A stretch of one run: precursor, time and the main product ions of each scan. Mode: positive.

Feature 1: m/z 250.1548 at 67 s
122.069 <8> 123.077 <11> 160.039 <12> 205.097 <97> 222.143 <10>
250.157 <100>

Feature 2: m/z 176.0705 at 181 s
120.081 <7> 130.029 <26> 133.028 <6> 148.039 <63> 176.072 <100>

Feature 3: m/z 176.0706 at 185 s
120.081 <7> 130.029 <26> 133.028 <5> 148.039 <59> 148.075 <3>
176.072 <100>

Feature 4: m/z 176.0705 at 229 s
120.081 <6> 130.029 <26> 133.029 <5> 148.039 <61> 148.075 <2>
176.072 <100>

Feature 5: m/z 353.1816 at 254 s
86.096 <23> 129.102 <64> 167.034 <15> 209.044 <21> 262.106 <13>
293.149 <30> 294.133 <37> 311.159 <17> 321.144 <18> 353.184 <100>

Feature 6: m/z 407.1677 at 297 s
122.071 <9> 204.088 <4> 216.088 <42> 240.088 <19> 268.083 <8>
272.114 <5> 300.109 <100> 315.120 <7> 343.115 <6> 349.184 <6>

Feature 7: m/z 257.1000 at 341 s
72.081 <2> 83.022 <1> 157.050 <1> 186.103 <29> 197.096 <1>
211.111 <1> 214.098 <27> 229.100 <2> 257.104 <100>

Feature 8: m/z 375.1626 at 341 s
259.079 <64> 287.107 <3> 343.129 <3> 375.162 <100>

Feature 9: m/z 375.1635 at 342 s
259.079 <62> 287.108 <3> 343.129 <3> 375.162 <100>

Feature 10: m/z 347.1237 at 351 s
175.087 <32> 226.086 <48> 241.098 <47> 268.097 <42> 269.092 <47>
283.108 <32> 287.103 <100> 301.119 <76> 319.129 <39> 347.127 <89>

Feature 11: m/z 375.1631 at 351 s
259.079 <69> 300.135 <4> 375.162 <100>

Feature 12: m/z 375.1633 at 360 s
214.097 <9> 259.079 <67> 287.130 <8> 288.132 <3> 300.134 <17>
301.140 <7> 342.145 <7> 343.128 <13> 357.144 <3> 375.168 <100>

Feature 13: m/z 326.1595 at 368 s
95.085 <64> 141.091 <59> 161.096 <39> 175.112 <67> 193.122 <47>
202.123 <45> 203.107 <50> 248.128 <65> 266.139 <47> 280.154 <100>

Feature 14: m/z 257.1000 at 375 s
186.103 <29> 197.096 <1> 214.098 <26> 229.101 <1> 257.104 <100>

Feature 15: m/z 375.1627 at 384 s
247.181 <2> 259.079 <44> 287.110 <5> 303.141 <3> 329.106 <3>
375.162 <100>

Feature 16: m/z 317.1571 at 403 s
219.138 <2> 229.183 <2> 257.136 <3> 267.114 <1> 271.969 <1>
285.161 <2> 299.109 <1> 299.139 <1> 299.963 <1> 317.157 <100>

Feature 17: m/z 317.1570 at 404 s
219.138 <2> 229.183 <2> 257.096 <1> 257.137 <2> 271.968 <1>
285.160 <1> 299.103 <1> 299.138 <1> 299.962 <1> 317.157 <100>

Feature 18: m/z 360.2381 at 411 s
102.055 <100> 107.086 <9> 119.085 <8> 120.065 <55> 145.101 <8>
147.117 <11> 171.117 <7> 227.143 <8> 324.218 <8> 342.227 <35>

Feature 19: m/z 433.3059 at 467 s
107.086 <8> 133.101 <9> 150.128 <10> 156.102 <19> 161.132 <10>
170.118 <34> 196.134 <17> 203.143 <12> 415.296 <61> 433.310 <100>

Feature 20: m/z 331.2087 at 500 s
258.115 <1> 331.209 <100>

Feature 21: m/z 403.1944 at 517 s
259.079 <15> 287.110 <100> 403.195 <62>

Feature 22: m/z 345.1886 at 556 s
162.055 <1> 229.182 <1> 257.095 <1> 271.110 <1> 285.123 <2>
289.156 <1> 313.120 <2> 317.151 <1> 327.134 <1> 345.189 <100>

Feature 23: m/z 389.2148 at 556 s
135.081 <11> 273.168 <12> 328.191 <12> 329.197 <6> 331.209 <100>
346.156 <22> 347.163 <7>

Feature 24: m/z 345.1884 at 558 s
162.054 <1> 229.183 <1> 271.109 <1> 285.124 <1> 289.155 <1>
299.139 <1> 313.117 <2> 317.148 <1> 327.130 <1> 345.188 <100>

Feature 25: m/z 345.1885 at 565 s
229.183 <2> 230.188 <1> 271.111 <1> 285.124 <1> 313.119 <1>
345.189 <100>

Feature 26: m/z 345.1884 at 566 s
229.183 <2> 285.124 <1> 301.967 <1> 313.120 <1> 345.189 <100>

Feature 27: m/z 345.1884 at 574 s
147.091 <1> 229.182 <3> 230.187 <1> 273.169 <1> 281.192 <1>
285.119 <1> 313.117 <1> 326.334 <1> 327.162 <1> 345.188 <100>

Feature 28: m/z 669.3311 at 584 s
122.071 <100>

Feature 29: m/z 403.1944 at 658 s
167.119 <2> 325.332 <1> 331.210 <5> 403.200 <100>

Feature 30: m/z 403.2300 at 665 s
112.112 <76> 167.118 <62> 201.046 <39> 235.180 <33> 287.139 <43>
325.329 <100> 326.286 <47> 327.291 <34> 331.210 <68> 370.276 <75>

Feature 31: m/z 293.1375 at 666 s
72.081 <32> 133.065 <53> 159.081 <38> 173.097 <36> 174.149 <38>
175.111 <61> 201.092 <38> 233.114 <58> 257.129 <37> 293.135 <100>

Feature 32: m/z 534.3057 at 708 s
222.149 <100>

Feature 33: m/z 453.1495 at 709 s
117.055 <5> 125.021 <9> 146.982 <9> 157.047 <47> 219.003 <8>
237.014 <100> 337.103 <46> 353.062 <32>

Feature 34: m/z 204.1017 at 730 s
91.054 <19> 105.033 <11> 113.047 <7> 120.081 <5> 131.086 <11>
159.080 <21> 176.106 <8> 186.090 <4> 187.075 <17> 204.104 <100>

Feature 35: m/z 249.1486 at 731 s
137.060 <24> 151.075 <19> 161.096 <19> 171.117 <16> 175.112 <21>
189.091 <37> 189.127 <58> 217.122 <50> 231.138 <30> 249.150 <100>

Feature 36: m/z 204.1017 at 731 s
91.054 <19> 105.033 <11> 113.047 <7> 120.081 <8> 131.085 <11>
159.080 <22> 176.106 <8> 186.090 <4> 187.075 <20> 204.104 <100>

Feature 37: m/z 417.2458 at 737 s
234.109 <1> 345.190 <3> 417.250 <100>

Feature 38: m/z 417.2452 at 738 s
234.111 <1> 345.189 <2> 385.168 <1> 417.250 <100>

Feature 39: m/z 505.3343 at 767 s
505.204 <4> 505.273 <14> 505.335 <100>

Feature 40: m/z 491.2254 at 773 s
129.052 <24> 269.078 <7> 375.141 <92> 376.142 <4> 491.228 <100>

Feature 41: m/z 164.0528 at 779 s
116.062 <1> 136.022 <1> 139.054 <2> 140.062 <10> 144.057 <1>
146.060 <1> 149.029 <2> 152.062 <1> 164.053 <100>

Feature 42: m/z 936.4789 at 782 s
166.086 <100> 167.090 <11> 296.113 <6> 310.129 <7> 472.180 <6>
936.479 <35>

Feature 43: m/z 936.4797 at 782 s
166.086 <100> 167.090 <12> 296.113 <5> 310.128 <8> 472.181 <7>

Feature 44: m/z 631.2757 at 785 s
483.279 <8> 500.245 <6> 511.271 <8> 527.267 <20> 537.250 <21>
543.313 <17> 569.295 <18> 587.214 <12> 587.307 <100> 588.310 <15>

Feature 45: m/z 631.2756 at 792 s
527.266 <27> 528.269 <13> 537.249 <20> 538.254 <14> 543.297 <18>
569.294 <20> 570.280 <12> 587.213 <11> 587.306 <100> 588.309 <59>

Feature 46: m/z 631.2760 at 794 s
527.268 <25> 528.270 <23> 537.250 <20> 538.253 <20> 543.297 <18>
544.299 <17> 569.294 <18> 570.297 <21> 587.306 <86> 588.310 <100>

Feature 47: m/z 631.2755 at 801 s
527.266 <23> 528.270 <14> 537.249 <21> 538.253 <15> 543.296 <16>
544.299 <11> 569.293 <20> 570.296 <11> 587.304 <100> 588.309 <63>

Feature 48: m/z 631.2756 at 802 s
511.271 <8> 527.266 <23> 528.270 <9> 537.250 <22> 538.254 <9>
543.297 <16> 569.293 <19> 587.212 <10> 587.286 <100> 588.308 <37>

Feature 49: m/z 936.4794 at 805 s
166.086 <100> 167.089 <5> 296.114 <5> 310.128 <8> 472.191 <5>

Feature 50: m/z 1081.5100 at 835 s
127.038 <7> 133.049 <6> 205.097 <9> 550.358 <7> 567.291 <6>
567.364 <75> 568.295 <8> 568.367 <100> 569.298 <7> 569.370 <96>

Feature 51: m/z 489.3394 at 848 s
86.096 <1> 184.074 <9> 185.077 <2> 257.078 <1> 305.157 <1>
373.089 <1> 417.246 <14> 418.249 <3> 489.340 <100>

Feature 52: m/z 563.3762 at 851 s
104.107 <26> 184.074 <100> 545.382 <25>

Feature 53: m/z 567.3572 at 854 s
122.071 <100> 123.074 <4> 249.135 <10> 281.107 <8> 283.122 <24>
549.365 <8>

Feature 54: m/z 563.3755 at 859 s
122.071 <100>

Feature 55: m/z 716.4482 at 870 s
122.072 <56> 328.207 <44> 416.253 <98> 458.301 <100> 586.405 <81>
698.471 <62>

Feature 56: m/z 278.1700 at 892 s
85.064 <94> 162.092 <72> 176.071 <55> 194.118 <53> 204.138 <93>
205.147 <100> 218.097 <47> 233.132 <85> 258.011 <49> 260.106 <85>

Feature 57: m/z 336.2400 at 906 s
57.033 <100> 73.065 <27> 99.081 <38> 115.075 <59> 145.086 <55>
157.122 <66> 262.146 <30> 304.084 <32> 317.005 <27>

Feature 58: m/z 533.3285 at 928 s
533.230 <6> 533.266 <10> 533.346 <100> 533.429 <3>

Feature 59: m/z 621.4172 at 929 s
184.073 <100>

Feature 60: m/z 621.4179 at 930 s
122.071 <47> 149.024 <53> 184.074 <100>

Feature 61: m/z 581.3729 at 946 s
122.071 <100> 123.074 <8> 249.135 <11> 281.107 <10> 283.122 <26>
284.125 <6> 549.365 <7> 550.368 <6>

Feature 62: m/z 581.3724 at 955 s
81.070 <4> 122.071 <100> 133.102 <5> 249.134 <10> 281.107 <11>
283.123 <30> 549.365 <12>

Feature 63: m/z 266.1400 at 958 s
192.138 <11> 196.060 <44> 224.092 <100>

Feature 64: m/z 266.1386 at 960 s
192.138 <7> 196.060 <45> 224.092 <100>

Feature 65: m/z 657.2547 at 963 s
122.071 <22> 511.249 <68> 512.254 <27> 525.230 <100> 526.234 <26>
535.252 <15> 539.247 <93> 540.251 <27> 570.269 <38> 597.259 <23>

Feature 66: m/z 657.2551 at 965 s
122.071 <21> 511.249 <64> 512.254 <22> 525.230 <100> 526.234 <25>
535.252 <13> 539.247 <84> 540.251 <26> 570.269 <35> 597.259 <20>

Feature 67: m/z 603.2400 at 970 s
122.071 <15> 497.246 <13> 513.259 <6> 515.255 <22> 523.223 <36>
541.251 <12> 557.252 <8> 558.245 <7> 559.176 <10> 559.263 <100>

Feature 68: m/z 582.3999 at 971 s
122.071 <5> 236.149 <12> 347.258 <19> 365.270 <6> 461.325 <7>
479.251 <4> 479.281 <8> 479.337 <100> 523.326 <21>

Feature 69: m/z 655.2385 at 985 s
507.239 <18> 508.248 <100> 509.262 <24> 523.235 <17> 524.241 <12>
533.234 <12> 534.225 <21> 537.229 <41> 538.232 <12> 568.251 <17>

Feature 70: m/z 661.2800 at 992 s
405.198 <20> 487.223 <37> 501.240 <45> 502.260 <25> 529.272 <39>
539.256 <39> 557.284 <26> 573.282 <34> 574.288 <100> 601.277 <50>

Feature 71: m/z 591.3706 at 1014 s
104.108 <85> 184.074 <100> 263.098 <91> 586.679 <70>

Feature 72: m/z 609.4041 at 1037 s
122.071 <100> 123.074 <9> 249.134 <10> 281.107 <10> 283.122 <26>
284.125 <6> 577.378 <5> 578.382 <5>

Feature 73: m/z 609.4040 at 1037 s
122.071 <100> 123.075 <5> 231.125 <6> 249.135 <12> 281.108 <10>
283.122 <35> 284.126 <5> 577.397 <7>

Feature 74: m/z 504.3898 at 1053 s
95.087 <2> 104.108 <11> 109.102 <2> 192.123 <17> 248.149 <4>
313.274 <12> 314.278 <3> 341.269 <5> 416.373 <2> 504.389 <100>

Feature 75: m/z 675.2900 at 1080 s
457.252 <28> 501.241 <43> 527.259 <32> 539.257 <45> 543.304 <45>
557.270 <23> 571.284 <51> 587.282 <32> 588.305 <100> 615.296 <30>

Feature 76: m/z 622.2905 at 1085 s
143.890 <4> 156.102 <15> 242.943 <4> 294.864 <5> 432.270 <7>
450.286 <12> 468.295 <7> 506.316 <24> 524.251 <9> 524.314 <100>

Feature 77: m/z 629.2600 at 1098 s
456.211 <38> 470.228 <50> 471.234 <38> 498.260 <41> 508.242 <54>
526.268 <38> 542.268 <48> 543.273 <100> 552.250 <48> 570.262 <50>

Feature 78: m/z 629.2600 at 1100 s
455.208 <38> 469.223 <40> 470.230 <50> 497.258 <40> 507.239 <49>
525.249 <38> 542.253 <100> 543.256 <26> 551.245 <48> 569.258 <43>

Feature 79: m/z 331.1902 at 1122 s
330.102 <32> 331.058 <6> 331.103 <100>

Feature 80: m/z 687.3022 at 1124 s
271.144 <30> 402.219 <33> 418.213 <57> 513.250 <76> 539.266 <68>
541.281 <80> 571.274 <30> 585.292 <32> 599.309 <33> 600.316 <100>

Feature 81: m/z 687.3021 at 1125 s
184.073 <43> 418.213 <51> 513.250 <66> 539.281 <57> 540.286 <28>
541.297 <64> 571.275 <26> 585.292 <34> 600.316 <100> 601.320 <42>

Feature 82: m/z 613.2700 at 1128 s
466.232 <32> 496.262 <25> 538.255 <27> 539.263 <80> 540.258 <80>
553.265 <24> 567.283 <32> 568.303 <70> 569.299 <100> 570.299 <37>

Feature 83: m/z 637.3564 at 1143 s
184.073 <100> 206.115 <58> 279.168 <21> 353.184 <30> 426.236 <69>
436.258 <39> 464.252 <39> 492.247 <73> 493.250 <24> 637.357 <84>

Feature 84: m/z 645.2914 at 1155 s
468.210 <14> 528.268 <17> 538.253 <15> 552.269 <25> 555.271 <23>
558.315 <13> 570.278 <19> 584.294 <21> 601.303 <30> 602.305 <100>

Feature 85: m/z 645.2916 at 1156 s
467.208 <20> 527.280 <16> 551.266 <23> 554.269 <24> 555.275 <20>
557.313 <16> 569.295 <17> 583.312 <18> 601.324 <100> 602.326 <35>

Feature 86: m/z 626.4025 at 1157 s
480.221 <12> 496.203 <17> 505.223 <13> 506.228 <22> 507.235 <10>
510.264 <10> 565.245 <48> 566.248 <100> 567.255 <34> 598.294 <12>

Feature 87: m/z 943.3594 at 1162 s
798.350 <20> 810.350 <20> 811.360 <56> 812.213 <20> 812.366 <100>
813.370 <30> 851.367 <16> 852.368 <48> 853.372 <18> 884.401 <46>

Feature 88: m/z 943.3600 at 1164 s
810.363 <28> 811.214 <30> 811.368 <100> 812.222 <30> 812.374 <99>
813.372 <34> 851.372 <43> 852.372 <64> 871.394 <27> 884.406 <44>

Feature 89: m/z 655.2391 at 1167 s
104.107 <18> 466.234 <11> 496.221 <22> 510.200 <21> 520.206 <12>
521.215 <11> 552.252 <16> 568.252 <17> 569.167 <14> 569.255 <100>

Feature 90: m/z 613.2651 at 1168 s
115.086 <20> 477.230 <9> 486.226 <8> 506.231 <27> 507.235 <10>
537.185 <10> 537.266 <100> 538.270 <36> 569.295 <62> 570.298 <23>

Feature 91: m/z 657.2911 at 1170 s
439.252 <34> 440.257 <34> 483.240 <51> 484.245 <34> 521.256 <49>
525.293 <50> 526.298 <34> 553.283 <65> 570.305 <100> 571.308 <32>

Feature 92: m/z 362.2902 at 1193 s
361.004 <3> 361.105 <5> 361.150 <7> 362.018 <24> 362.077 <15>
362.108 <19> 362.151 <100> 362.252 <5>

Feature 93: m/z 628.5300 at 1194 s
468.210 <66> 469.216 <46> 496.249 <39> 506.227 <53> 507.231 <39>
524.251 <45> 540.250 <41> 541.255 <100> 542.242 <42> 584.298 <33>

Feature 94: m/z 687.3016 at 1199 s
75.044 <64> 184.074 <36> 513.251 <92> 526.257 <62> 527.264 <59>
528.272 <69> 555.300 <65> 583.292 <44> 600.314 <100> 627.303 <49>

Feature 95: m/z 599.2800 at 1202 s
479.272 <11> 505.251 <22> 510.291 <5> 511.297 <22> 537.277 <21>
553.280 <7> 554.283 <9> 555.180 <6> 555.217 <7> 555.287 <100>

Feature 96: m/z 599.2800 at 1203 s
479.273 <8> 505.265 <22> 510.308 <5> 511.313 <23> 537.294 <19>
553.299 <8> 554.303 <10> 555.180 <5> 555.220 <12> 555.306 <100>

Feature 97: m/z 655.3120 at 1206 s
481.223 <55> 495.239 <88> 496.245 <56> 523.283 <40> 551.281 <88>
568.286 <77> 582.303 <100> 583.288 <41> 595.299 <43> 611.345 <59>

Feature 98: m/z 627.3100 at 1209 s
423.244 <15> 466.232 <23> 467.236 <40> 510.289 <31> 552.289 <14>
553.291 <45> 554.297 <100> 567.288 <20> 581.323 <31> 583.339 <96>

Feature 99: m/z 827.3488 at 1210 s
184.074 <26> 681.323 <25> 694.328 <30> 695.337 <100> 696.343 <51>
735.339 <32> 753.352 <36> 754.358 <61> 755.365 <30> 767.368 <32>

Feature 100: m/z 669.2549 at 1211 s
273.148 <5> 509.233 <41> 523.250 <15> 567.245 <9> 582.175 <13>
582.269 <100> 595.242 <7> 609.259 <7>

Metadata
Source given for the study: environmental samples
Instrument: Q Exactive
Preparation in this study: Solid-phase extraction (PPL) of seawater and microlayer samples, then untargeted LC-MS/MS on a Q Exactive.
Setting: seaspray mesocosm
Material: total organic matter
Extract: solid-phase extraction (PPL)
Study: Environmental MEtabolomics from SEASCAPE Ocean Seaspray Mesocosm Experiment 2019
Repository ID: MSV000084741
